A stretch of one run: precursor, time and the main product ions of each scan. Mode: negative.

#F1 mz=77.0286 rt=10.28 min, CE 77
46.780 74
47.687 61
55.158 68
56.766 69
77.029 999

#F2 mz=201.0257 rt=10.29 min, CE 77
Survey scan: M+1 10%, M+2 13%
59.014 999
157.036 71
201.026 52

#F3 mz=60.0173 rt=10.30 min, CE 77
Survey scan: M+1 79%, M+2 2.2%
60.017 999

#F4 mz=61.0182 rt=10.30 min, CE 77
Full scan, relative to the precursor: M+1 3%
61.018 999

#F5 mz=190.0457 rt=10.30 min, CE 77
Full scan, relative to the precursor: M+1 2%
77.028 514
89.026 100
108.043 999
159.178 100

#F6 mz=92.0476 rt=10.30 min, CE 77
65.015 179
69.090 115
92.048 999

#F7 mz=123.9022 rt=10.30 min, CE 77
46.846 67
48.400 81
108.552 69
109.975 79
123.902 999

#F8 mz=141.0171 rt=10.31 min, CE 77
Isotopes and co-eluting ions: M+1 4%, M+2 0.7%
59.014 999

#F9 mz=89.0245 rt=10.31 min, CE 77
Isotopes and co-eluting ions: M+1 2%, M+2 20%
43.019 264
89.024 999

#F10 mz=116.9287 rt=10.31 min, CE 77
84.110 74
99.926 364
114.838 60
115.017 59
116.929 999

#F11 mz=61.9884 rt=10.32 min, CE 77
45.994 67
61.988 999

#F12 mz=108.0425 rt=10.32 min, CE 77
77.029 999
108.043 424

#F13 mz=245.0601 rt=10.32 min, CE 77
61.988 567
98.064 112
143.056 120
160.083 999
168.906 99

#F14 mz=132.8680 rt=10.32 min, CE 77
121.878 45
124.179 46
132.868 999

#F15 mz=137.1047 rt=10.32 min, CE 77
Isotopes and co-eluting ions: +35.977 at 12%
94.981 128
137.105 999

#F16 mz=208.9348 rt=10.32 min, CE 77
48.981 746
63.038 859
64.954 756
78.891 790
78.974 749
83.929 831
90.900 740
95.054 886
101.900 792
116.069 929
121.966 845
124.892 770
137.026 860
140.175 739
141.973 893
146.029 832
148.927 882
153.065 999
166.817 760
200.933 792
207.123 959
207.160 825

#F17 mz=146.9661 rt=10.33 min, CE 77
45.994 32
61.988 999

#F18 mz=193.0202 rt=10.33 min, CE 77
57.202 52
61.988 999
71.496 53
108.043 109
139.772 59

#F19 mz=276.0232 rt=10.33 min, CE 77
100.004 404
168.994 569
171.009 999
185.025 421
197.000 464
229.016 775

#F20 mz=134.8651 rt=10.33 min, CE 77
44.417 40
88.531 40
94.209 40
97.605 37
105.430 39
134.866 999

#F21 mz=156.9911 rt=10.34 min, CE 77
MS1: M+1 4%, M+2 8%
54.863 59
59.014 999
107.155 65
108.843 48

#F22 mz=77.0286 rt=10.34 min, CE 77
55.680 90
77.029 999

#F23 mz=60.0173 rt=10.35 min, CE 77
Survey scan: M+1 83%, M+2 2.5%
60.017 999

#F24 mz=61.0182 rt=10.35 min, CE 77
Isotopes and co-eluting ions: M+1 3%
61.018 999

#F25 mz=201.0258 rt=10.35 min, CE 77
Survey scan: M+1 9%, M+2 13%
59.014 999
157.037 61
201.026 60

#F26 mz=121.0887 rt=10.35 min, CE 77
52.768 119
61.853 118
83.317 125
92.592 129
96.493 113
106.648 138
121.088 999

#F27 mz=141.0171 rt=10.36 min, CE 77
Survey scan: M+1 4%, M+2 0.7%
59.014 999

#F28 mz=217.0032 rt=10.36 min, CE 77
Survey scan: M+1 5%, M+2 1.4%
59.014 999
70.448 31
174.992 251
217.004 98

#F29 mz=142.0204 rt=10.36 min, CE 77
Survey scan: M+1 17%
41.004 66
41.042 76
59.014 880
60.017 999
120.907 74

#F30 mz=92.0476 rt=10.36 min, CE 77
54.039 106
65.015 156
65.976 106
92.048 999

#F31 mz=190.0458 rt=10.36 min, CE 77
46.644 188
47.176 264
52.220 218
94.735 233
102.645 222
108.043 999
120.541 234
181.111 225

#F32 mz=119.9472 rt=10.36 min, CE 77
61.988 999
101.045 96
104.037 90

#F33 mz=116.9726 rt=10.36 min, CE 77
73.030 185
94.023 167
99.926 999

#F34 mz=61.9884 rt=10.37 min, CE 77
45.994 69
61.988 999

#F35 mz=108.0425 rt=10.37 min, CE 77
50.551 38
55.690 46
77.029 999
108.042 495

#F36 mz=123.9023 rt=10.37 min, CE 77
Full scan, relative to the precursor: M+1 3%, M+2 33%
44.415 77
76.270 93
108.213 95
123.902 999

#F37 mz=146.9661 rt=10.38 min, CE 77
45.994 41
61.988 999

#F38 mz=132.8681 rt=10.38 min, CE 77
41.599 38
47.230 42
54.933 43
59.053 38
59.574 48
61.757 42
72.271 42
132.868 999

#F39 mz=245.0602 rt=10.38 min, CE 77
61.988 496
63.042 134
64.045 124
143.056 170
160.082 999

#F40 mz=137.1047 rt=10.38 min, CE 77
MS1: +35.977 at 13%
94.981 115
137.105 999

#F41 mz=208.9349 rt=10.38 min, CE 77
78.058 989
97.834 964
145.743 999

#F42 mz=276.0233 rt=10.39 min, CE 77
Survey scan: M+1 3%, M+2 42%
53.622 366
54.456 332
73.378 351
83.846 411
135.448 339
156.029 342
168.994 999
171.009 854
237.661 391

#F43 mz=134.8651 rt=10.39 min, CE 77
40.539 41
43.220 39
69.456 37
99.926 49
134.866 999

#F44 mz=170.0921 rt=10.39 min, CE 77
49.699 478
55.087 518
61.370 629
73.908 504
78.270 480
81.044 521
137.646 516
153.066 999

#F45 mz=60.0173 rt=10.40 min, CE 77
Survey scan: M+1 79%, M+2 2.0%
59.014 5
60.017 999

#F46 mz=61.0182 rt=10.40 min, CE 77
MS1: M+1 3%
57.045 5
61.018 999

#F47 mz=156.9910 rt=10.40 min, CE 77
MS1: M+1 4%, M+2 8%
43.806 37
58.606 43
59.014 999
80.466 43

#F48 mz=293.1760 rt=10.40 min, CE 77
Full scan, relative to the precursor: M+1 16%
58.591 104
112.410 114
129.700 110
220.147 657
221.155 999
236.105 647

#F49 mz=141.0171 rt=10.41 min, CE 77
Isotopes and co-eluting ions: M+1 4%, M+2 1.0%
59.014 999

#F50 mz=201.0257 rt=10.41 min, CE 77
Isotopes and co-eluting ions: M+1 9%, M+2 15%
59.014 999
157.037 60
201.025 43

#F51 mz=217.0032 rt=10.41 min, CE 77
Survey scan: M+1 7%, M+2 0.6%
59.014 999
139.274 32
174.993 310
217.003 91

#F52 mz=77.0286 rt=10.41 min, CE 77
41.165 120
44.841 124
55.582 109
63.407 122
77.029 999

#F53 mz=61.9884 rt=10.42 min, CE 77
45.994 61
61.988 999

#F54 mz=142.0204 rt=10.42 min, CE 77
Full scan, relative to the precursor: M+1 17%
49.281 95
53.867 82
57.570 90
59.014 999
60.017 962
71.565 85
118.800 88
121.517 90

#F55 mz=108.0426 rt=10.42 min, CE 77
57.249 61
72.009 65
77.029 999
84.439 62
87.614 68
108.043 456

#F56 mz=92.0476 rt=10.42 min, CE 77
65.015 138
92.048 999

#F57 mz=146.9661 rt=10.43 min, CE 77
61.988 999

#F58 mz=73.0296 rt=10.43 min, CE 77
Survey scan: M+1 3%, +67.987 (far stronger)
55.797 56
73.030 999

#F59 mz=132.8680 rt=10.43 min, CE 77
48.753 39
69.803 39
87.288 40
132.868 999

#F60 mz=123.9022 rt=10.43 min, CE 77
63.943 85
77.140 90
77.835 79
118.519 92
121.493 79
123.902 999

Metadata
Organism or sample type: Escherichia coli
MS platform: Thermo Orbitrap Exploris 240
Preparation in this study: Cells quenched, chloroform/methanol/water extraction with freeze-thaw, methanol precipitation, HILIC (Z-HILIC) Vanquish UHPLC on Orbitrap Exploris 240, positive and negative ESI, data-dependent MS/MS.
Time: 0 h
Dose: 4x MIC
Strain: clinical isolate
Material: bacterial cell pellet
Title: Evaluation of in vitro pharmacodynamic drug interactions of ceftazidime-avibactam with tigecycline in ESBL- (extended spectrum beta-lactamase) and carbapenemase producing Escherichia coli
